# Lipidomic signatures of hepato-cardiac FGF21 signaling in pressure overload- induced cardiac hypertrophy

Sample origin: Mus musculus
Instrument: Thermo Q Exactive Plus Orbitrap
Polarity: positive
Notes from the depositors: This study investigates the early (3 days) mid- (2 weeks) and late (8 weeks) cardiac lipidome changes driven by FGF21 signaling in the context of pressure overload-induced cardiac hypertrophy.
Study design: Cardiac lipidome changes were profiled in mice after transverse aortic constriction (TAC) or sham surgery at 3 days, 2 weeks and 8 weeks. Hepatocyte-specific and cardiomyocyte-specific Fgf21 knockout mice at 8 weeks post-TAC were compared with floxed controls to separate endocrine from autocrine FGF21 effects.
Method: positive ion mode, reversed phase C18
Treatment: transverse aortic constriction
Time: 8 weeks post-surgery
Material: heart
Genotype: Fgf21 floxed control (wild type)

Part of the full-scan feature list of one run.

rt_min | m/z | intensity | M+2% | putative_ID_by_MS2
13.46 | 842.6644 | 1.4e6 | - |
13.49 | 827.7010 | 2.0e6 | - |
13.52 | 801.6855 | 7.1e7 | 13 |
13.52 | 184.0736 | 3.0e6 | - |
13.52 | 823.6673 | 2.0e6 | - |
13.55 | 800.7252 | 1.5e6 | - |
13.83 | 815.7009 | 6.4e7 | 13 | SM 42:1;O2, C47H95N2O6P [M+H]+
13.83 | 184.0736 | 2.3e6 | - |
13.83 | 837.6829 | 2.0e6 | - |
13.86 | 778.5545 | 3.8e6 | - |
13.89 | 264.2182 | 2.9e6 | - |
13.95 | 772.2747 | 3.7e6 | - |
13.98 | 235.1918 | 3.6e6 | - |
14.01 | 177.1237 | 2.3e6 | - |
14.10 | 264.2181 | 2.7e6 | - |
14.10 | 829.7168 | 1.7e6 | - |
14.16 | 177.1237 | 2.2e6 | - |
14.52 | 177.1237 | 2.1e6 | - |
14.58 | 252.2182 | 4.7e6 | - |
14.61 | 812.6553 | 2.6e8 | 17 |
14.61 | 795.6294 | 2.5e8 | - |
14.61 | 854.7029 | 9.3e7 | - |
14.61 | 235.1918 | 5.5e6 | - |
14.61 | 264.2182 | 4.6e6 | - |
14.61 | 252.1230 | 3.8e6 | - |
14.61 | 229.1741 | 2.6e6 | - |
14.70 | 647.5045 | 3.0e6 | - |
14.76 | 162.1125 | 1.3e6 | - |
14.85 | 599.5046 | 3.8e7 | - |
14.85 | 1467.0079 | 7.6e6 | - |
14.85 | 1449.9813 | 6.9e6 | - |
15.03 | 918.7560 | 3.6e6 | - |
15.06 | 601.5202 | 2.2e6 | - |
15.09 | 868.7400 | 2.9e6 | - |
15.12 | 894.7557 | 1.2e7 | - |
15.15 | 944.7715 | 1.3e7 | - | TG 58:10, C61H98O6 [M+NH4]+
15.21 | 264.2182 | 3.5e6 | - |
15.27 | 946.7845 | 5.9e6 | - |
15.27 | 162.1125 | 1.4e6 | - |
15.30 | 920.7715 | 9.2e6 | - |
15.33 | 970.7874 | 2.2e6 | - |
15.39 | 870.7558 | 2.2e7 | - | TG 52:5, C55H96O6 [M+NH4]+
15.39 | 912.8026 | 6.4e6 | - |
15.39 | 968.8289 | 6.3e6 | - |
15.39 | 235.1917 | 5.4e6 | - |
15.39 | 800.7250 | 1.4e6 | - |
15.39 | 236.1866 | 1.4e6 | - |
15.39 | 198.1854 | 1.4e6 | - |
15.42 | 920.7714 | 2.9e7 | - |
15.42 | 946.7870 | 1.2e7 | - |
15.42 | 963.8219 | 5.4e6 | - |
15.42 | 988.8343 | 3.5e6 | - |
15.42 | 816.7201 | 1.8e6 | - |
15.57 | 922.7872 | 1.2e7 | - |
15.57 | 948.7998 | 4.7e6 | - |
15.57 | 964.8333 | 4.6e6 | - |
15.57 | 528.4114 | 2.5e6 | - |
15.60 | 888.8026 | 4.4e6 | - |
15.63 | 846.7559 | 1.2e7 | - | TG 50:3, C53H96O6 [M+NH4]+
15.66 | 898.7866 | 1.7e8 | - | TG 54:5, C57H100O6 [M+NH4]+
15.66 | 872.7712 | 1.7e8 | - |
15.66 | 203.1545 | 9.5e7 | - | C13H19N2+
15.66 | 914.8179 | 4.4e7 | - |
15.66 | 306.2651 | 1.5e7 | - |
15.66 | 235.1917 | 6.2e6 | - |
15.66 | 221.1761 | 5.4e6 | - | C12H21N4+
15.66 | 264.2181 | 4.4e6 | - |
15.66 | 214.1551 | 4.0e6 | - |
15.66 | 306.2288 | 3.9e6 | - |
15.66 | 1022.8738 | 2.4e6 | - |
15.66 | 242.1943 | 1.9e6 | - |
15.66 | 271.2208 | 1.9e6 | - |
15.66 | 179.1374 | 1.7e6 | - |
15.66 | 243.1897 | 1.6e6 | - |
15.66 | 293.2164 | 1.6e6 | - |
15.66 | 285.2365 | 1.4e6 | - |
15.66 | 222.1495 | 1.3e6 | - |
15.66 | 253.2273 | 1.3e6 | - |
15.69 | 484.3848 | 2.0e6 | - |
15.71 | 924.8005 | 4.3e6 | - |
15.71 | 966.8495 | 1.7e6 | - |
15.78 | 162.1123 | 1.3e6 | - |
15.92 | 874.7866 | 1.0e8 | - |
15.92 | 900.8022 | 6.8e7 | - |
15.92 | 186.1239 | 4.1e6 | - |
15.92 | 572.4375 | 3.1e6 | - | C28H62NO10+
15.92 | 748.5426 | 2.5e6 | - |
15.92 | 200.1396 | 2.5e6 | - |
15.92 | 792.5691 | 1.8e6 | - |
15.92 | 440.3584 | 1.6e6 | - |
15.92 | 294.2289 | 1.6e6 | - |
15.92 | 202.1188 | 1.5e6 | - |
15.92 | 162.1122 | 1.4e6 | - |
16.16 | 235.1918 | 4.6e6 | - |
16.19 | 264.2182 | 3.5e6 | - |
16.19 | 704.5163 | 2.5e6 | - |
16.55 | 177.1237 | 2.8e6 | - |
16.76 | 162.1126 | 1.6e6 | - |
16.81 | 221.1761 | 4.1e6 | - |
16.90 | 264.2181 | 3.1e6 | - |
17.44 | 221.1761 | 4.0e6 | - | C12H21N4+
17.44 | 162.1126 | 1.5e6 | - |
17.76 | 162.1125 | 1.7e6 | - |
17.94 | 221.1761 | 4.2e6 | - |
18.05 | 160.0758 | 1.3e6 | - |
18.14 | 215.1836 | 1.5e6 | - |
18.17 | 162.1125 | 1.5e6 | - |
18.29 | 221.1761 | 4.4e6 | - |
18.29 | 162.1123 | 1.5e6 | - |
18.32 | 296.2219 | 2.7e6 | - |
18.35 | 297.1808 | 1.9e6 | - |
18.41 | 221.1761 | 4.5e6 | - |
18.41 | 182.1372 | 2.1e6 | - |
18.41 | 836.5952 | 1.3e6 | - |
18.44 | 244.1907 | 6.2e6 | - |
18.44 | 660.4900 | 2.9e6 | - |
18.47 | 616.4638 | 2.9e6 | - | C30H66NO11+
18.47 | 297.2171 | 2.2e6 | - |
18.53 | 221.1760 | 4.4e6 | - |
18.56 | 259.2097 | 1.5e6 | - |
18.59 | 236.1650 | 2.0e6 | - |
18.62 | 184.1697 | 7.4e6 | - |
18.62 | 225.1792 | 3.7e6 | - |
18.65 | 163.1311 | 1.4e6 | - |
18.65 | 281.1859 | 1.4e6 | - |
18.67 | 557.3990 | 2.1e6 | - |
18.67 | 311.1964 | 1.6e6 | - |
18.67 | 543.3834 | 1.5e6 | - |
18.70 | 220.1698 | 4.2e6 | - | C14H22NO+
18.70 | 277.2273 | 2.0e6 | - |
18.70 | 283.1652 | 1.3e6 | - |
18.76 | 174.1127 | 5.1e6 | - |
18.76 | 216.1596 | 1.5e6 | - |
18.80 | 162.1279 | 1.1e7 | - | C11H16N+
18.80 | 257.1859 | 3.8e6 | - |
18.80 | 272.2219 | 3.1e6 | - |
18.80 | 307.2683 | 2.7e6 | - |
18.80 | 155.1262 | 1.6e6 | - |
18.80 | 162.1124 | 1.4e6 | - |
18.82 | 156.1024 | 1.7e6 | - |
18.85 | 224.1758 | 2.6e7 | - |
18.85 | 347.2917 | 3.8e6 | - |
18.85 | 333.2760 | 2.6e6 | - |
18.85 | 267.2066 | 1.7e6 | - |
18.85 | 150.0916 | 1.4e6 | - |
18.88 | 292.2494 | 4.1e7 | - |
18.88 | 176.1436 | 2.1e7 | - | C12H18N+
18.88 | 263.2118 | 5.1e6 | - |
18.91 | 292.2132 | 1.0e7 | - |
18.91 | 284.2331 | 9.2e6 | - |
18.91 | 234.1854 | 4.9e6 | - |
18.91 | 206.1541 | 4.2e6 | - |
18.91 | 332.2808 | 3.5e6 | - |
18.91 | 249.1962 | 3.0e6 | - |
18.91 | 176.1284 | 2.8e6 | - |
18.91 | 298.2488 | 2.5e6 | - |
18.94 | 237.1599 | 2.5e7 | 7 | C13H21N2O2+
18.94 | 256.2019 | 2.3e7 | 27 | C13H26N3O2+
18.94 | 270.2175 | 1.3e7 | - | C14H28N3O2+
18.94 | 241.1910 | 1.2e7 | - |
18.94 | 261.1961 | 9.1e6 | - |
18.94 | 283.2491 | 5.3e6 | - |
18.94 | 231.1857 | 3.9e6 | - |
18.94 | 253.1546 | 2.9e6 | - |
18.94 | 258.1813 | 2.9e6 | - |
18.94 | 191.1397 | 2.8e6 | - |
18.94 | 267.1703 | 1.9e6 | - |
18.94 | 308.2444 | 1.9e6 | - |
18.94 | 159.1044 | 1.5e6 | - |
18.97 | 236.1758 | 8.6e7 | 6 | C13H22N3O+
18.97 | 217.1701 | 2.5e7 | - | C14H21N2+
18.97 | 332.3310 | 2.3e7 | - |
18.97 | 277.2023 | 2.0e7 | 18 |
18.97 | 360.3624 | 8.5e6 | - | C25H46N+
18.97 | 233.1650 | 7.0e6 | - |
18.97 | 237.1960 | 6.9e6 | - |
18.97 | 230.1500 | 5.9e6 | - |
18.97 | 293.2222 | 5.2e6 | - |
18.97 | 308.2331 | 4.1e6 | - |
18.97 | 244.1657 | 4.0e6 | - |
18.97 | 306.2175 | 3.8e6 | - |
18.97 | 208.1334 | 3.6e6 | - |
18.97 | 294.2174 | 3.4e6 | - |
18.97 | 201.1599 | 3.4e6 | - |
18.97 | 215.1392 | 3.3e6 | - |
18.97 | 268.1655 | 3.1e6 | - |
18.97 | 218.1542 | 3.0e6 | - |
18.97 | 284.2442 | 2.7e6 | - |
18.97 | 301.2386 | 2.7e6 | - |
18.97 | 192.1232 | 2.7e6 | - |
18.97 | 296.1967 | 2.6e6 | - |
18.97 | 188.1436 | 2.5e6 | - |
18.97 | 239.1390 | 2.1e6 | - |
18.97 | 275.2118 | 2.0e6 | - |
18.97 | 331.2492 | 1.9e6 | - |
18.97 | 309.2283 | 1.7e6 | - |
18.97 | 204.1385 | 1.7e6 | - |
18.97 | 269.2222 | 1.6e6 | - |
18.97 | 180.1214 | 1.6e6 | - |
18.97 | 241.1547 | 1.6e6 | - |
18.97 | 320.2332 | 1.5e6 | - |
18.97 | 296.2331 | 1.5e6 | - |
18.97 | 335.2440 | 1.5e6 | - |
18.97 | 309.2171 | 1.4e6 | - |
18.97 | 224.1837 | 1.3e6 | - |
18.97 | 190.1593 | 1.3e6 | - |
19.00 | 222.1603 | 1.5e8 | - | C12H20N3O+
19.00 | 163.1231 | 9.1e7 | - |
19.00 | 211.1806 | 3.7e7 | - |
19.00 | 197.1650 | 3.5e7 | - |
19.00 | 176.1185 | 3.2e7 | - |
19.00 | 165.1388 | 2.1e7 | - |
19.00 | 195.1494 | 1.8e7 | - | C11H19N2O+
19.00 | 278.2338 | 1.7e7 | - |
19.00 | 208.1810 | 1.6e7 | - | C12H22N3+
19.00 | 242.1863 | 1.6e7 | 86 |
19.00 | 238.1550 | 1.4e7 | - |
19.00 | 161.1075 | 1.2e7 | 21 |
19.00 | 193.1337 | 1.2e7 | - |
19.00 | 211.1443 | 1.1e7 | - | C11H19N2O2+
19.00 | 284.3310 | 1.1e7 | - |
19.00 | 160.1122 | 1.1e7 | 21 |
19.00 | 174.1280 | 1.1e7 | - | C12H16N+
19.00 | 180.1497 | 9.7e6 | - | C10H18N3+
19.00 | 254.2226 | 9.1e6 | 13 |
19.00 | 231.1493 | 7.5e6 | - |
19.00 | 290.2226 | 6.8e6 | - |
19.00 | 259.1805 | 6.5e6 | - |
19.00 | 190.1341 | 6.4e6 | - |
19.00 | 175.1233 | 6.2e6 | - |
19.00 | 252.1706 | 6.0e6 | - |
19.00 | 273.2073 | 5.8e6 | - |
19.00 | 307.2604 | 5.7e6 | - |
19.00 | 290.2338 | 5.6e6 | - |
19.00 | 281.2334 | 5.5e6 | - |
19.00 | 291.2178 | 5.3e6 | - |
19.00 | 190.1229 | 5.1e6 | - |
19.00 | 220.1446 | 5.1e6 | - |
19.00 | 233.1762 | 5.0e6 | - |
19.00 | 280.2019 | 5.0e6 | - |
19.00 | 202.1188 | 4.9e6 | - |
19.00 | 280.2494 | 4.8e6 | - |
19.00 | 206.1290 | 4.7e6 | - |
19.00 | 243.1703 | 4.7e6 | - |
19.00 | 229.1548 | 4.5e6 | - |
19.00 | 263.1867 | 4.4e6 | - |
19.00 | 267.1815 | 4.4e6 | - |
19.00 | 164.1185 | 4.3e6 | - |
19.00 | 150.1279 | 4.3e6 | - | C10H16N+
19.00 | 266.1862 | 4.2e6 | - |
19.00 | 284.2120 | 4.0e6 | - |
19.00 | 176.1073 | 4.0e6 | - |
19.00 | 152.1184 | 3.9e6 | - |
19.00 | 247.1805 | 3.9e6 | - |
19.00 | 266.2226 | 3.6e6 | - |
19.00 | 259.1917 | 3.5e6 | - |
19.00 | 282.1811 | 3.4e6 | - |
19.00 | 246.1602 | 3.4e6 | - |
19.00 | 224.2121 | 3.4e6 | - |
19.00 | 268.2018 | 3.3e6 | - |
19.00 | 276.2179 | 3.1e6 | - |
19.00 | 274.1914 | 3.1e6 | - |
19.00 | 292.2384 | 3.0e6 | - |
19.00 | 256.1808 | 3.0e6 | - |
19.00 | 305.2335 | 2.9e6 | - |
19.00 | 314.2226 | 2.8e6 | - |
19.00 | 278.1975 | 2.8e6 | - |
19.00 | 260.1757 | 2.6e6 | - |
19.00 | 294.2651 | 2.6e6 | - |
19.00 | 167.1544 | 2.6e6 | - |
19.00 | 262.2026 | 2.6e6 | - |
19.00 | 272.2121 | 2.6e6 | - |
19.00 | 178.1076 | 2.6e6 | - |
19.00 | 183.1131 | 2.6e6 | - |
19.00 | 201.1388 | 2.5e6 | - |
19.00 | 247.1442 | 2.5e6 | - |
19.00 | 216.1344 | 2.4e6 | - |
19.00 | 219.1605 | 2.4e6 | - |
19.00 | 292.2020 | 2.4e6 | - |
19.00 | 268.2382 | 2.4e6 | - |
19.00 | 303.2179 | 2.3e6 | - |
19.00 | 214.1914 | 2.3e6 | - |
19.00 | 254.1862 | 2.3e6 | - |
19.00 | 321.2760 | 2.3e6 | - |
19.00 | 288.2070 | 2.2e6 | - |
19.00 | 289.2023 | 2.2e6 | - |
19.00 | 302.2226 | 2.2e6 | - |
19.00 | 281.1971 | 2.2e6 | - |
19.00 | 305.2698 | 2.0e6 | - |
19.00 | 316.2383 | 2.0e6 | - |
19.00 | 227.1390 | 2.0e6 | - |
19.00 | 157.0973 | 1.9e6 | - |
19.00 | 319.2492 | 1.9e6 | - |
19.00 | 304.2382 | 1.8e6 | - |
19.00 | 216.1497 | 1.8e6 | - |
19.00 | 270.1964 | 1.8e6 | - |
19.00 | 232.1446 | 1.7e6 | - |
19.00 | 317.2336 | 1.7e6 | - |
19.00 | 180.1133 | 1.7e6 | - |
19.00 | 236.2121 | 1.6e6 | - |
19.00 | 225.1234 | 1.6e6 | - |
19.00 | 254.1499 | 1.6e6 | - |
19.00 | 322.2489 | 1.5e6 | - |
19.00 | 228.1344 | 1.5e6 | - |
19.00 | 295.2491 | 1.5e6 | - |
19.00 | 248.1870 | 1.5e6 | - |
19.00 | 236.1396 | 1.4e6 | - |
19.00 | 361.3074 | 1.4e6 | - |
19.00 | 170.1290 | 1.4e6 | - |
19.00 | 275.1866 | 1.3e6 | - |
19.00 | 345.2649 | 1.3e6 | - |
19.02 | 191.1544 | 1.6e8 | 1 | C12H19N2+
19.02 | 177.1388 | 9.4e7 | - | C11H17N2+
19.02 | 246.1965 | 5.7e7 | - |
19.02 | 276.2071 | 5.0e7 | 6 |
19.02 | 237.1711 | 4.4e7 | - |
19.02 | 228.1708 | 4.2e7 | 21 | C11H22N3O2+
19.02 | 194.1654 | 3.8e7 | - | C11H20N3+
19.02 | 241.2023 | 3.4e7 | - |
19.02 | 232.1810 | 3.1e7 | - | C14H22N3+
19.02 | 277.2386 | 2.9e7 | 8 |
19.02 | 263.2230 | 2.4e7 | - |
19.02 | 249.2074 | 2.2e7 | 5 |
19.02 | 260.2121 | 2.0e7 | - |
19.02 | 248.2122 | 2.0e7 | 17 |
19.02 | 196.1810 | 1.8e7 | - |
19.02 | 264.2182 | 1.7e7 | - |
19.02 | 251.1866 | 1.6e7 | - |
19.02 | 250.2026 | 1.6e7 | - |
19.02 | 225.2073 | 1.4e7 | - |
19.02 | 235.1919 | 1.4e7 | - | C13H23N4+
19.02 | 209.1650 | 1.4e7 | - | C12H21N2O+
19.02 | 151.1232 | 1.3e7 | - | C9H15N2+
19.02 | 206.1653 | 1.3e7 | - |
19.02 | 245.1650 | 1.3e7 | - |
19.02 | 275.2230 | 1.2e7 | - |
19.02 | 291.2542 | 1.2e7 | - |
19.02 | 211.1917 | 1.1e7 | - | C11H23N4+
19.02 | 195.1858 | 1.1e7 | - |
19.02 | 179.1544 | 1.1e7 | 9 |
19.02 | 253.1659 | 1.1e7 | - |
19.02 | 192.1497 | 1.1e7 | - |
19.02 | 229.1701 | 1.1e7 | - |
19.02 | 193.1701 | 1.0e7 | - |
19.02 | 234.1966 | 9.6e6 | - |
19.02 | 262.1914 | 9.5e6 | - |
19.02 | 237.2073 | 9.3e6 | - |
19.02 | 255.2178 | 9.3e6 | - |
19.02 | 223.1917 | 9.2e6 | - | C12H23N4+
19.02 | 279.2178 | 9.2e6 | - |
19.02 | 251.2229 | 9.0e6 | - |
19.02 | 167.1181 | 8.9e6 | - | C9H15N2O+
19.02 | 182.1654 | 8.7e6 | - | C10H20N3+
19.02 | 220.1810 | 8.6e6 | - |
19.02 | 262.2278 | 8.1e6 | - |
19.02 | 213.1599 | 8.0e6 | - |
19.02 | 267.2542 | 7.9e6 | - |
19.02 | 221.1762 | 7.6e6 | - |
19.02 | 253.2022 | 7.6e6 | - |
19.02 | 287.2117 | 7.5e6 | - |
19.02 | 227.1866 | 7.4e6 | - |
19.02 | 196.1447 | 7.3e6 | - |
19.02 | 240.2070 | 7.1e6 | - |
19.02 | 278.2227 | 7.1e6 | - |
19.02 | 210.1602 | 7.0e6 | - | C11H20N3O+
19.02 | 266.2338 | 6.5e6 | - |
19.02 | 226.1914 | 6.4e6 | - |
19.02 | 239.1866 | 6.4e6 | - |
19.02 | 208.1446 | 6.2e6 | - | C11H18N3O+
19.02 | 197.1287 | 5.8e6 | - | C10H17N2O2+
19.02 | 166.1341 | 5.6e6 | - |
19.02 | 280.2131 | 5.5e6 | - |
19.02 | 293.2334 | 5.5e6 | - |
19.02 | 239.2229 | 5.5e6 | - |
19.02 | 267.2178 | 5.4e6 | - |
19.02 | 154.1340 | 5.2e6 | - |
19.02 | 184.1446 | 5.2e6 | - | C9H18N3O+
19.02 | 249.1710 | 4.7e6 | - |
19.02 | 224.1395 | 4.7e6 | - |
19.02 | 287.2229 | 4.5e6 | - |
19.02 | 236.1868 | 4.5e6 | - |
19.02 | 265.2386 | 4.5e6 | - |
19.02 | 168.1497 | 4.3e6 | - | C9H18N3+
19.02 | 181.1701 | 4.2e6 | - |
19.02 | 300.2070 | 4.2e6 | - |
19.02 | 207.1857 | 4.2e6 | - |
19.02 | 247.1917 | 4.1e6 | - |
19.02 | 304.2495 | 3.8e6 | - |
19.02 | 253.2385 | 3.8e6 | - |
19.02 | 153.1024 | 3.7e6 | - |
19.02 | 266.1975 | 3.7e6 | - |
19.02 | 288.2433 | 3.6e6 | - |
19.02 | 274.2277 | 3.6e6 | - |
19.02 | 294.2288 | 3.6e6 | - |
19.02 | 185.2014 | 3.5e6 | - |
19.02 | 261.2073 | 3.4e6 | - |
19.02 | 243.1856 | 3.2e6 | - |
19.02 | 238.2025 | 3.2e6 | - |
19.02 | 212.1395 | 3.1e6 | - |
19.02 | 221.2015 | 3.1e6 | - |
